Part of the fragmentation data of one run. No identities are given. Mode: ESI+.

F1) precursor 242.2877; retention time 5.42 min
strong (>30%): 211.0926 205.1610 120.0827 111.0755

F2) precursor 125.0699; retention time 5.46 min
strong (>30%): 116.9625 83.0633

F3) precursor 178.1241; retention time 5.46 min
strong (>30%): 178.1226
medium (5-30%): 120.0484 119.0486 115.0434

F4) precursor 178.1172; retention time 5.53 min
strong (>30%): 178.1195
medium (5-30%): 146.9579 136.0492 133.0764 119.0468 98.9817 91.0556
weak (<5%): 163.0636 112.9856

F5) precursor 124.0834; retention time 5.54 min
strong (>30%): 124.0862
weak (<5%): 116.9695 80.0486

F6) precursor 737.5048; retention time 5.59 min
strong (>30%): 737.5093
medium (5-30%): 735.4898 698.0004 553.7864 496.9643 477.2462 459.8359 449.0574 427.2084 420.2584 377.2641 374.0876 369.2353 306.2875 286.0883 256.9601 233.0113 194.0846 170.0238 115.9638 80.9461
weak (<5%): 734.5516 716.5237 711.1122 677.3730 498.2449 438.1867 432.8356

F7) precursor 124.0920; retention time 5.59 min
strong (>30%): 112.0335 108.9528

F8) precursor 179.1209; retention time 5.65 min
strong (>30%): 179.1235 150.9508 134.0567 119.0490 91.0552

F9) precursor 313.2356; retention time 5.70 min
strong (>30%): 313.2337
medium (5-30%): 311.2213 309.8934 292.1574 277.9614 265.0529 260.2215 256.1071 239.1515 238.9940 234.0642 223.8997 169.1572 167.9199 133.0994

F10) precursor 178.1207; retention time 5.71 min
strong (>30%): 178.1224
medium (5-30%): 169.0031 163.0925 159.0084 140.9954 132.9700 119.0505 91.0505

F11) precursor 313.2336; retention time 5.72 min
strong (>30%): 313.2370
medium (5-30%): 311.2462 295.2232 293.2115 293.0446 279.2093 249.2125 237.1692 232.1253 202.0076 194.9776 149.0964 141.1306 113.0978 107.0842 95.0811

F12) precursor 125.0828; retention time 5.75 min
strong (>30%): 125.0858 84.9603 84.0458

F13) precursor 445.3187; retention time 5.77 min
strong (>30%): 445.3229
medium (5-30%): 443.1305 423.9944 377.1852 327.2132 318.9196 279.9610

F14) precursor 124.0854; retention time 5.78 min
strong (>30%): 124.0861
medium (5-30%): 107.0569
weak (<5%): 113.9594 90.9457 83.0608 79.0508

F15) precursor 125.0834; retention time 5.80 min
strong (>30%): 125.0869 115.9605 80.0545
medium (5-30%): 84.9557 83.0580

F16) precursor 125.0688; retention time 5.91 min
strong (>30%): 125.0835 124.0866
weak (<5%): 124.0458 123.9419

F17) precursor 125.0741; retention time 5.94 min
strong (>30%): 102.9697 84.9581 84.0443 82.0127

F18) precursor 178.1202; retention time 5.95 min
strong (>30%): 178.1233
medium (5-30%): 159.0044 119.0484 91.0549 85.0037

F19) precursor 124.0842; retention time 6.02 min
strong (>30%): 124.0860
weak (<5%): 99.9468 83.0610

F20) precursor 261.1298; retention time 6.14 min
strong (>30%): 261.1289
medium (5-30%): 232.9189 226.1578 206.1955 192.9728 190.1015 187.0763 180.0910 171.0897 149.1305

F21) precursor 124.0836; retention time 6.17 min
strong (>30%): 124.0844
weak (<5%): 116.9669 99.9479

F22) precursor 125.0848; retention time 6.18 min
strong (>30%): 125.0844 84.9592
medium (5-30%): 123.0947 113.0439 85.0407

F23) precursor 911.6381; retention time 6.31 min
strong (>30%): 911.6279
medium (5-30%): 909.7009 909.2386 907.6625 898.4688 872.9320 783.0168 781.0081 733.5027 708.1659 679.0639 650.5244 609.1307 554.7228 537.7963 497.2781 496.6815 475.2194 388.8484 379.1369 305.8747 292.1544 284.1279 267.0550 173.1259 143.0122 113.0029
weak (<5%): 706.0112

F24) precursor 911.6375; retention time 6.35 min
strong (>30%): 911.6312
medium (5-30%): 908.6714 905.1741 788.2861 553.8543 437.2569 286.1028 140.0657 117.0904
weak (<5%): 909.1121 907.6761 884.8893 878.0719 812.9413 796.5458 777.9590 769.7144 735.3271 708.4179 640.9451 602.8610 519.2042 503.1845 470.2396 349.2036 289.1399 234.1710 213.1059

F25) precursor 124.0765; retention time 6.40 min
strong (>30%): 115.9376 110.9455 99.9484

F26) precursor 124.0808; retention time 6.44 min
strong (>30%): 120.9313 83.0617 79.0518

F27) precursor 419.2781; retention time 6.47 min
strong (>30%): 419.2742
medium (5-30%): 417.2685 309.2384 292.0475 245.1561 227.1692 226.9518 213.1136 212.8954 183.0401
weak (<5%): 271.9697 239.1955 209.1172

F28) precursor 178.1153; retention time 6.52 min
strong (>30%): 161.0987 119.0471
medium (5-30%): 168.9691 141.0841 134.0091

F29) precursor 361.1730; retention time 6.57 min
strong (>30%): 361.1771
medium (5-30%): 359.2581 343.2521 341.2365 303.1635 302.9788 295.8517 270.2474 149.1322 126.9480
weak (<5%): 269.2410 246.9389

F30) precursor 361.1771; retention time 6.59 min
strong (>30%): 361.1769
medium (5-30%): 359.2582 334.8674 317.0960 308.9012 226.9513 163.0735 143.0287
weak (<5%): 327.2679

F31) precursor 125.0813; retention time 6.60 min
strong (>30%): 125.0791
medium (5-30%): 83.0570

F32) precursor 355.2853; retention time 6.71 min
strong (>30%): 355.2800 331.3103
medium (5-30%): 332.3075 331.6536 331.2667 314.2966 304.6946 296.1477 272.8663 262.7168 257.1337 255.1658 230.1388 177.1276 132.0931 131.0673 129.0686 117.0663 103.0564 99.0607 95.0840 95.0158

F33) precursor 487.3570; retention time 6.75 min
strong (>30%): 487.3586
medium (5-30%): 462.2419 458.1899 428.2165 422.2953 314.2783 80.9473
weak (<5%): 143.0920

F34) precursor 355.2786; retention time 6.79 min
strong (>30%): 355.2811
medium (5-30%): 332.3129 331.3066 313.2952 235.1274 75.0264
weak (<5%): 351.1534 322.8108 272.8771 239.8826 236.1963 230.1306 167.0835 146.1078

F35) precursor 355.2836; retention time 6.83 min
strong (>30%): 355.2805 331.3014
medium (5-30%): 349.3193 332.3025 318.0721 208.9803 156.9510 127.0906 117.0720 101.0424 95.0148 93.0351
weak (<5%): 337.1565 313.2998 310.8128 308.0635 180.9035 177.1263 113.1302 76.0240 75.0245

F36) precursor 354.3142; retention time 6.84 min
strong (>30%): 354.3180 349.3047 332.3044 331.3087 263.1714
medium (5-30%): 352.1837 315.2986 313.2858 295.2779 295.1392 270.3201 259.9261 259.0226 220.9228 196.1329 161.0949 131.0895 121.0681

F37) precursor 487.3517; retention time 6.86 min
strong (>30%): 487.3573
medium (5-30%): 470.9579 254.9150 81.0691
weak (<5%): 367.2608 305.2113 274.1852 255.1010 224.8846 196.9819 155.1095 102.0763

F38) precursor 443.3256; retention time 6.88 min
strong (>30%): 441.2782 440.7711 425.0872 339.2406 331.2106 325.9422 222.9753 220.8579 185.1795 170.0209 77.0365

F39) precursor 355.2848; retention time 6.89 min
strong (>30%): 331.2999 113.0758
medium (5-30%): 337.2768 313.2938 297.0711 295.1610 252.9689 251.2795 233.1974 219.1749 181.1139 177.1761 111.1160 100.0744 99.0597 82.9458

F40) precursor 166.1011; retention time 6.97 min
strong (>30%): 124.0854
medium (5-30%): 149.0872 143.9675 140.0968 125.0727 107.0602 84.0429
weak (<5%): 148.0842

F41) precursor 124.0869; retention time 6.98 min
strong (>30%): 124.0863
weak (<5%): 79.0542

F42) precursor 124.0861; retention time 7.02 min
strong (>30%): 124.0859
weak (<5%): 83.0605

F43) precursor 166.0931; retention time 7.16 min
strong (>30%): 166.0960 124.0862
medium (5-30%): 119.9426 109.0983 84.0433
weak (<5%): 125.0681

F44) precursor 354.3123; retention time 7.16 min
strong (>30%): 331.3020
medium (5-30%): 349.3092 338.3406 337.0266 333.3087 332.3139 317.0695 314.3054 313.2939 295.2854 184.1667 167.1753 147.0840 145.0902 131.0865 125.1269 121.0674 117.0744 105.0157 89.0284 77.0040 75.0242
weak (<5%): 331.2615 310.3051 261.2287 101.0400

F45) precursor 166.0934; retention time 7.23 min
strong (>30%): 166.0968 124.0862
medium (5-30%): 125.0825 85.0719 84.0418 81.0364 80.9466

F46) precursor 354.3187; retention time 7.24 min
strong (>30%): 354.3188 331.3046 313.2970
medium (5-30%): 349.3150 338.3384 332.3082 331.2505 326.8605 315.2925 314.2916 310.8341 308.8445 296.2795 214.8697 209.1863 195.1588 161.1018 147.0793 139.1427 131.0852 131.0541 129.0715 118.0661 117.0664 113.0787 107.0510 89.0398 74.9044

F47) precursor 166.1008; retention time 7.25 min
strong (>30%): 166.0981 124.0868
medium (5-30%): 81.0705
weak (<5%): 108.0756

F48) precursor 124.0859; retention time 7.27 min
strong (>30%): 124.0858
weak (<5%): 107.0613

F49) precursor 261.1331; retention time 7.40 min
strong (>30%): 261.1320
medium (5-30%): 242.0993 241.8894 241.2657 212.9812 136.0832 135.0865

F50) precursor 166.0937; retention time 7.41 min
strong (>30%): 166.0959 124.0866
medium (5-30%): 150.0617 149.0998 125.9622 125.0881 125.0679 84.0453 83.0577

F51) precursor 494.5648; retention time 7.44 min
strong (>30%): 494.5716
medium (5-30%): 492.5672 491.1673 403.2854 393.7714 334.8418 321.2550 309.0894 190.8925 184.0664 116.9960 89.0579

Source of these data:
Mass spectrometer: maXis
Study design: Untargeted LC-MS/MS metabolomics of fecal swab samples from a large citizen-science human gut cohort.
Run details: run type: blank
Study: AmericanGut3K dataset
